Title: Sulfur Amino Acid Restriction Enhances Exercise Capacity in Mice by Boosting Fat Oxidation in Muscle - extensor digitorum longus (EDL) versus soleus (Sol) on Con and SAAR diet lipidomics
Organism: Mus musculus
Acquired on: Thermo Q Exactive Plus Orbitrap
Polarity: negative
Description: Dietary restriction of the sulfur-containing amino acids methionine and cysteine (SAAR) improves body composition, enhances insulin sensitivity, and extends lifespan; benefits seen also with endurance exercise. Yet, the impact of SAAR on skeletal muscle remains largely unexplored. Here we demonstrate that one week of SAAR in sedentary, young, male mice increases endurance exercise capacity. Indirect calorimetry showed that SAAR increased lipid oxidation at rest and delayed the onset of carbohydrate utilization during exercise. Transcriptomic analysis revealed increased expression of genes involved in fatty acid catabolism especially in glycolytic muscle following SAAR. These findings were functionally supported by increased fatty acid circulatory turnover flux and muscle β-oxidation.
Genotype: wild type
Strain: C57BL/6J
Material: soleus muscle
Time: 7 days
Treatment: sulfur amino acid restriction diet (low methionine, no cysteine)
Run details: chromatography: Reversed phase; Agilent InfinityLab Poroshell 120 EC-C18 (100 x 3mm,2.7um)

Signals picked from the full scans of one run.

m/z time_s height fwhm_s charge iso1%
218.876 659 5.1e4 55 - -
243.161 659 4.5e4 11 - -
684.598 659 4.4e4 31 - -
761.293 659 4.2e4 17 - -
327.145 659 4.1e4 17 - -
704.021 660 7.2e4 211 - -
393.172 660 6.2e4 70 - -
780.593 660 5.7e4 61 - -
747.557 660 4.5e4 14 - -
479.356 660 4.1e4 19 - -
289.033 660 4.1e4 7 - -
357.156 660 3.7e4 24 - -
342.113 661 4.6e4 61 - -
663.969 661 4.5e4 31 - -
703.022 661 4.1e4 61 - -
329.249 661 4.1e4 10 - -
554.487 661 3.3e4 14 - -
299.114 661 2.7e4 60 - -
554.313 663 1.5e5 10 1 31
298.943 663 6.0e4 61 - -
539.468 663 5.4e4 14 - -
243.899 663 4.1e4 108 - -
309.280 663 3.0e4 60 - -
740.590 663 2.9e4 60 - -
367.322 663 2.9e4 23 - -
961.568 663 2.8e4 9 - -
459.327 664 9.5e4 14 1 37
527.293 664 7.3e4 11 1 46
761.591 664 6.2e4 10 - -
435.384 664 4.8e4 11 - -
490.303 664 3.9e4 56 - -
231.979 664 3.6e4 59 - -
811.588 664 3.5e4 60 - -
805.612 664 3.0e4 59 - -
834.529 664 2.7e4 60 - -
493.426 664 2.4e4 7 - -
263.165 664 2.3e4 43 - -
549.489 664 2.2e4 9 - -
734.570 666 6.2e4 20 - -
305.023 666 5.9e4 60 - -
567.499 666 4.2e4 14 - -
351.291 666 3.7e4 26 - -
253.827 666 3.5e4 57 - -
379.283 666 3.1e4 10 - -
567.297 666 2.5e4 60 - -
569.479 666 2.2e4 6 - -
626.272 667 1.3e5 10 1 25
449.254 667 6.9e4 10 - -
523.473 667 6.5e4 18 1 37
469.030 667 5.0e4 59 - -
395.353 667 4.6e4 14 - -
493.346 667 3.3e4 6 - -
437.208 667 3.0e4 56 - -
201.026 667 2.8e4 57 - -
791.450 667 2.3e4 6 - -
537.489 669 7.8e4 11 - -
457.369 669 6.9e4 10 - -
541.501 669 5.7e4 7 - -
485.232 669 3.1e4 7 - -
327.291 669 2.8e4 10 - -
476.339 669 2.7e4 61 - -
255.161 669 2.7e4 7 - -
651.557 669 2.2e4 31 - -
812.590 669 1.9e4 7 - -
251.166 669 1.8e4 30 - -
466.369 670 1.5e5 9 1 37
444.087 670 9.6e4 9 - -
445.256 670 8.4e4 10 - -
567.518 670 7.4e4 7 - -
467.447 670 6.9e4 13 - -
344.286 670 6.4e4 6 - -
563.505 670 5.7e4 13 - -
579.500 670 4.6e4 23 - -
609.511 670 3.5e4 94 - -
397.226 670 3.1e4 57 - -
366.226 670 3.1e4 10 - -
817.584 670 2.9e4 57 - -
861.451 670 2.9e4 34 - -
646.955 670 2.9e4 24 - -
692.960 670 2.9e4 54 - -
341.179 670 2.8e4 7 - -
401.182 670 2.8e4 10 - -
471.332 670 2.7e4 10 - -
667.552 670 2.6e4 13 - -
759.955 670 2.6e4 7 - -
267.197 670 2.3e4 24 - -
343.140 670 2.3e4 20 - -
341.206 670 2.2e4 13 - -
595.495 670 2.1e4 10 - -
442.090 671 9.3e4 9 - -
385.186 671 9.0e4 13 - -
981.861 671 9.0e4 11 1 75
527.258 671 4.8e4 10 - -
236.971 671 4.4e4 63 - -
553.281 671 4.0e4 20 - -
311.150 671 3.6e4 142 - -
399.252 671 3.5e4 20 - -
242.221 671 2.9e4 57 - -
285.171 671 2.5e4 53 - -
617.382 671 2.4e4 7 - -
347.171 671 2.4e4 9 - -
271.082 671 2.1e4 17 - -
843.635 671 2.0e4 17 - -
263.853 673 4.6e4 57 - -
527.395 673 4.5e4 9 - -
286.000 673 3.1e4 43 - -
353.216 673 2.6e4 20 - -
496.973 673 2.3e4 41 - -
650.950 673 2.3e4 17 - -
311.259 673 2.0e4 26 - -
778.594 674 6.9e4 63 - -
615.442 674 2.5e4 7 - -
388.156 674 2.4e4 57 - -
300.263 674 2.2e4 20 - -
863.598 674 2.2e4 16 - -
597.400 674 2.1e4 11 - -
782.588 674 2.1e4 40 - -
863.067 674 2.1e4 16 - -
323.189 674 2.0e4 11 - -
281.103 676 6.3e4 13 - -
463.319 676 3.5e4 7 - -
455.353 676 2.5e4 6 - -
691.963 677 4.0e4 59 - -
659.551 677 3.0e4 59 - -
310.275 677 3.0e4 7 - -
203.905 677 2.5e4 50 - -
284.130 677 2.3e4 49 - -
287.150 677 2.1e4 49 - -
239.060 679 1.9e5 11 - -
793.169 679 1.5e5 9 1 59
224.028 679 6.8e4 10 - -
468.089 679 6.4e4 11 - -
463.416 679 5.5e4 23 1 42
225.025 679 4.7e4 9 - -
418.297 679 4.5e4 9 - -
803.197 679 2.8e4 9 - -
240.059 679 2.6e4 9 - -
761.299 679 2.3e4 7 - -
387.026 680 1.0e5 60 - -
331.264 680 1.0e5 14 1 24
306.252 680 4.5e4 9 - -
470.086 680 4.0e4 9 - -
313.079 680 3.5e4 9 - -
453.395 680 3.3e4 36 - -
547.435 680 3.2e4 7 - -
293.249 680 2.3e4 9 - -
349.242 680 2.3e4 41 - -
465.009 680 2.2e4 43 - -
806.608 681 8.5e4 60 - -
501.408 681 8.5e4 10 1 35
528.427 681 6.4e4 10 - -
628.271 681 4.2e4 10 - -
267.144 681 3.2e4 56 - -
223.840 681 2.9e4 61 - -
835.506 681 2.6e4 46 - -
212.911 681 2.3e4 16 - -
453.205 681 2.2e4 50 - -
948.593 681 2.1e4 13 - -
823.624 681 2.1e4 13 - -
498.970 681 2.1e4 34 - -
598.469 683 3.7e4 16 - -
719.345 683 1.8e4 19 - -
535.473 684 1.1e5 19 1 45
323.296 684 9.2e4 11 - -
265.849 684 3.4e4 57 - -
687.571 684 3.2e4 19 - -
817.504 684 3.1e4 11 - -
790.539 684 2.4e4 29 - -
503.230 684 2.0e4 23 - -
690.544 684 2.0e4 6 - -
626.273 686 1.3e5 11 1 27
389.270 686 6.1e4 10 - -
481.463 686 4.9e4 11 - -
425.364 686 3.7e4 14 - -
760.283 686 3.5e4 29 - -
553.875 686 2.9e4 56 - -
763.260 686 2.9e4 29 - -
769.503 686 2.9e4 7 - -
662.970 686 1.9e4 10 - -
355.286 687 1.5e5 20 1 21
655.422 687 7.5e4 10 1 46
432.087 687 4.5e4 9 - -
865.503 687 3.1e4 9 - -
301.166 687 3.1e4 59 - -
327.191 687 2.5e4 44 - -
923.632 687 2.1e4 41 - -
429.335 687 2.1e4 29 - -
223.020 687 2.1e4 31 - -
439.379 687 1.9e4 13 - -
433.255 689 6.0e4 9 - -
430.090 689 4.6e4 7 - -
312.299 689 4.3e4 27 - -
688.967 689 3.8e4 57 - -
463.012 689 3.4e4 59 - -
225.186 689 3.1e4 57 - -
818.590 689 2.7e4 59 - -
493.372 689 2.5e4 31 - -
343.140 689 2.4e4 10 - -
371.171 689 2.2e4 13 - -
333.280 689 2.0e4 19 - -
